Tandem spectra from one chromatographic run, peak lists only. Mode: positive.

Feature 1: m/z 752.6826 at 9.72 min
peak_list = [(752.6744,100.0),(479.4096,26.0),(453.3938,16.4),(577.5159,15.7),(493.4237,13.1),(481.4246,12.2),(507.4405,12.0),(717.6680,8.7),(535.4726,8.1),(549.4885,7.3),(509.4529,5.6),(563.5018,5.3),(521.4537,3.4),(709.5071,2.8),(340.2923,2.2),(467.4062,2.1),(495.4422,2.0),(537.4862,2.0),(361.2758,1.9),(452.4243,1.6),(465.3908,1.6),(591.5270,1.6)]

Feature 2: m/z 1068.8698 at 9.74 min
peak_list = [(1068.8756,100.0),(874.7152,49.7),(1033.8794,11.0),(873.7123,10.7),(1050.9075,10.3),(1051.8896,5.2),(184.0731,3.3)]

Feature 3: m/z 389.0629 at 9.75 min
peak_list = [(195.0369,100.0),(116.9689,28.3),(371.0552,19.5),(389.0648,5.7)]

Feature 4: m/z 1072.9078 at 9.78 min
peak_list = [(1072.9041,100.0),(1054.8937,68.1),(628.6002,15.3),(630.6140,4.9),(264.2686,4.5),(624.6256,4.3),(646.6093,3.6),(610.5908,2.8)]

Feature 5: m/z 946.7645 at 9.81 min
peak_list = [(946.7645,100.0),(601.5206,12.9),(888.7263,10.1),(491.3753,6.3),(493.3900,5.8),(761.6498,5.3),(790.6552,5.0),(801.6821,4.6),(603.5331,3.4),(195.0371,3.4),(503.4087,3.3),(783.6497,3.2),(599.4998,2.0),(629.5494,1.9),(501.3984,1.9),(911.8036,1.8),(800.6771,1.6),(505.4244,1.5),(677.5586,1.5),(746.6242,1.4),(600.5006,1.3),(771.6128,1.3)]

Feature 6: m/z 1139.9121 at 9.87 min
peak_list = [(1139.9148,100.0),(1121.9082,20.5),(1104.9037,17.9),(1122.9174,8.9),(1122.9591,3.7),(792.6580,2.1),(632.6335,1.8),(630.6179,1.7),(903.7433,1.7),(640.6247,1.6),(649.6304,1.5),(264.2704,1.3),(648.6241,1.3),(631.6294,1.3),(1079.8364,1.1),(717.6751,1.0),(614.6246,1.0),(790.6532,1.0),(1122.8701,1.0),(1079.8698,0.9),(1034.8936,0.9),(1034.9205,0.8)]

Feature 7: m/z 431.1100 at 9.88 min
peak_list = [(237.0840,100.0),(195.0366,80.0),(116.9681,18.5),(431.1147,6.3)]

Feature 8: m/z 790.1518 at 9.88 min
peak_list = [(605.5477,100.0),(184.0724,94.0),(185.0760,14.1),(523.4622,8.5),(186.0757,6.3),(519.4346,6.3),(675.6288,5.1),(771.6534,4.4)]

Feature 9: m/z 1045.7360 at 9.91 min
peak_list = [(195.0359,100.0),(1045.7220,52.6),(597.4804,14.6),(599.4969,14.5),(851.6934,4.4)]

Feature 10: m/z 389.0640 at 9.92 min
peak_list = [(195.0368,100.0),(116.9688,29.5),(371.0537,18.1),(389.0655,5.1)]

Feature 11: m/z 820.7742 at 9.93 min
peak_list = [(549.4747,100.0),(548.4726,97.4),(547.4694,51.7),(575.4937,40.5),(522.4587,31.8),(523.4614,30.6),(521.4497,29.4),(574.4896,29.4),(577.5079,27.7),(576.5049,21.7),(520.4436,21.1),(803.7001,20.7),(573.4860,7.9),(519.4395,7.4),(546.4598,7.1),(603.5243,7.0),(602.5206,4.6),(818.0931,4.5)]

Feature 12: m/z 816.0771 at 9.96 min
peak_list = [(184.0734,100.0)]

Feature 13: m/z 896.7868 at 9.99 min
peak_list = [(575.4941,100.0),(574.4901,98.8),(879.7341,86.7),(599.4975,46.5),(625.5098,43.6),(573.4867,36.6),(624.5057,33.6),(598.4887,28.9),(597.4843,18.7),(576.5057,17.4),(577.5098,17.0),(601.5139,14.9),(623.5011,11.7),(548.4761,9.9),(600.5069,8.6),(549.4783,7.7),(287.2365,7.3),(861.7241,7.0),(312.2622,6.4),(288.2414,6.2),(311.2589,6.0),(596.4758,6.0)]

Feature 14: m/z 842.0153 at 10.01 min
peak_list = [(184.0745,100.0),(535.4739,97.1),(547.4728,73.6),(561.4882,48.3),(533.4682,35.4),(521.4601,35.1),(575.4943,34.7),(589.5144,24.3),(549.4758,23.9),(507.4358,14.6),(571.4711,14.5),(575.5199,12.5),(823.7206,12.4),(569.4608,12.4),(563.5129,11.3),(545.4621,10.1),(825.6672,9.9),(599.4791,8.5),(237.2248,8.0),(629.9847,6.5),(603.5549,6.4),(577.5387,6.2)]

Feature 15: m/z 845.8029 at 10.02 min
peak_list = [(574.4850,100.0),(573.4820,71.6),(548.4700,66.9),(828.7082,51.8),(547.4674,51.4),(572.4716,38.5),(550.4878,37.8),(600.5040,33.4),(546.4571,31.5),(549.4839,25.5),(602.5190,23.7),(571.4695,22.3),(545.4542,19.6),(576.5022,19.2),(599.5010,15.8),(810.6999,13.1),(575.4994,10.9),(601.5177,10.0),(263.2373,5.8),(843.0273,5.8),(261.2219,5.5),(311.2585,5.2)]

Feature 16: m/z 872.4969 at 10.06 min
peak_list = [(574.4885,100.0),(575.4931,94.7),(600.5041,86.5),(601.5078,79.5),(855.7306,74.4),(573.4824,66.6),(576.5042,46.8),(599.4985,41.0),(577.5074,38.3),(572.4735,34.2),(184.0733,28.5),(598.4891,14.9),(854.7288,14.0),(571.4698,12.6),(837.7210,11.0),(869.9435,6.2),(602.5200,6.1),(603.5226,5.9),(597.4833,5.1),(261.2212,4.6),(263.2365,4.6)]

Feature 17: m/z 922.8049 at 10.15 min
peak_list = [(625.5163,100.0),(905.7554,99.2),(651.5318,58.7),(599.5000,51.4),(623.5001,50.3),(573.4871,41.5),(575.5016,41.0),(576.5059,29.6),(577.5079,26.2),(601.5154,23.1),(627.5362,17.2),(887.7464,10.0),(649.5135,9.4),(597.4867,7.3),(313.2530,5.1),(337.2766,4.9),(311.2576,4.8)]

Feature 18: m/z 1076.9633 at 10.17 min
peak_list = [(1058.9246,100.0),(632.6328,19.3),(614.6228,9.1),(264.2693,7.0)]

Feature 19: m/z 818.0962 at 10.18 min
peak_list = [(184.0739,100.0),(185.0772,16.3),(547.4687,11.5),(760.5864,11.3),(633.5831,8.9),(186.0777,6.3),(760.5681,5.8),(125.0016,4.4)]

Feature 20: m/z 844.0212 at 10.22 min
peak_list = [(184.0742,100.0),(573.4919,12.3),(827.7017,11.2),(571.4782,9.3)]

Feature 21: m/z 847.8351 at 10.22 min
peak_list = [(576.5013,100.0),(574.4870,75.6),(575.4985,75.2),(550.4866,66.8),(548.4719,64.6),(573.4844,54.0),(549.4839,51.4),(547.4690,47.7),(830.7267,34.8),(602.5198,34.3),(601.5168,14.8),(604.5350,9.0),(812.7173,6.2),(578.5177,6.2),(845.0400,6.1),(263.2376,5.7),(237.2222,4.6),(552.5065,4.1)]

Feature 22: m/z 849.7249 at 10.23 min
peak_list = [(577.5086,100.0),(576.5014,91.5),(578.5109,82.3),(575.4944,64.5),(550.4857,55.4),(551.4932,47.8),(549.4788,46.6),(552.4962,35.7),(574.4894,27.7),(548.4737,25.2),(832.7329,24.0),(604.5288,13.0),(603.5222,10.9),(573.4860,6.6),(547.4702,6.0),(602.5204,5.6)]

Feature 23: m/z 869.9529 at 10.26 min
peak_list = [(563.5012,100.0),(549.4811,76.4),(535.4715,73.2),(575.5035,68.8),(547.4644,45.9),(561.4810,42.0),(852.7151,31.5),(184.0729,30.7),(537.4910,28.7),(589.5266,25.4),(577.5218,16.3),(603.5258,13.6),(561.5048,11.3),(185.0765,8.0),(853.7416,7.2),(265.2555,7.0),(551.4911,5.8),(598.4657,4.5),(598.5994,4.5),(591.5554,4.5),(547.7407,4.3)]

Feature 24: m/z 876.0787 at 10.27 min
peak_list = [(576.5026,100.0),(577.5099,92.2),(575.4960,79.7),(578.5140,78.5),(602.5175,65.0),(603.5258,63.9),(858.7525,56.7),(604.5291,55.5),(601.5107,43.7),(574.4911,37.0),(600.5082,19.0),(579.5253,12.1),(580.5269,8.7),(573.4877,8.7),(840.7435,7.6),(872.9750,4.1)]

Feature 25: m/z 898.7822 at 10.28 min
peak_list = [(601.5128,100.0),(599.4976,88.2),(881.7510,88.0),(898.7764,55.3),(603.5277,33.2),(863.7448,16.9),(627.5325,12.9),(575.5009,11.5),(263.2375,11.4),(339.2894,9.2),(895.9006,7.9),(337.2739,7.3),(603.1235,7.0),(261.2220,6.8),(265.2531,6.0),(573.4850,4.5),(245.2265,4.2)]

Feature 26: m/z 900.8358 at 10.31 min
peak_list = [(601.5081,100.0),(603.5222,92.8),(883.7593,92.3),(602.5183,86.6),(600.5031,83.5),(599.5009,35.4),(605.5385,29.9),(604.5365,29.1),(865.7516,14.0),(184.0743,11.7),(629.5395,8.5),(576.5047,8.1),(577.5076,8.1),(897.8991,7.6),(627.5265,6.8),(575.4993,6.2),(628.5341,5.7),(263.2370,5.1),(339.2887,4.7)]

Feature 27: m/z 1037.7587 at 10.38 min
peak_list = [(1037.7469,100.0),(879.7448,47.1),(195.0366,37.8),(849.7556,11.3),(843.6790,10.8),(578.5328,7.4),(848.7677,6.0),(979.8394,4.5),(853.7354,4.0),(116.9671,2.9),(853.7114,2.6),(955.7533,2.6),(879.6959,2.4),(977.7090,1.9),(204.0220,1.9)]

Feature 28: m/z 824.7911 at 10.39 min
peak_list = [(551.4926,100.0),(550.4894,84.4),(553.5080,36.9),(552.5042,32.9),(549.4861,25.1),(579.5240,23.8),(578.5196,19.6),(525.4769,18.0),(524.4739,17.0),(523.4693,6.8),(577.5195,4.6)]

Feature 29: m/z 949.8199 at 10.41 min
peak_list = [(604.5358,100.0),(603.5327,61.2),(650.5220,52.9),(932.7708,27.4),(649.5183,20.8),(602.5255,12.9),(601.5150,7.9),(652.5268,7.7),(339.2918,6.1),(628.5491,5.0),(648.5092,4.7),(311.2418,4.2)]

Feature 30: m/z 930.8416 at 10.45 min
peak_list = [(930.8380,100.0),(872.7045,11.4),(100.1134,7.9),(184.0732,2.7),(83.0873,0.6)]

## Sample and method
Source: Mus musculus
Treatment: control diet
Method: QTOF positive mode
Material: sciatic nerve
Time: 36 weeks of age
Strain: BL6 (C57BL/6J)
Genotype: wild type
Project: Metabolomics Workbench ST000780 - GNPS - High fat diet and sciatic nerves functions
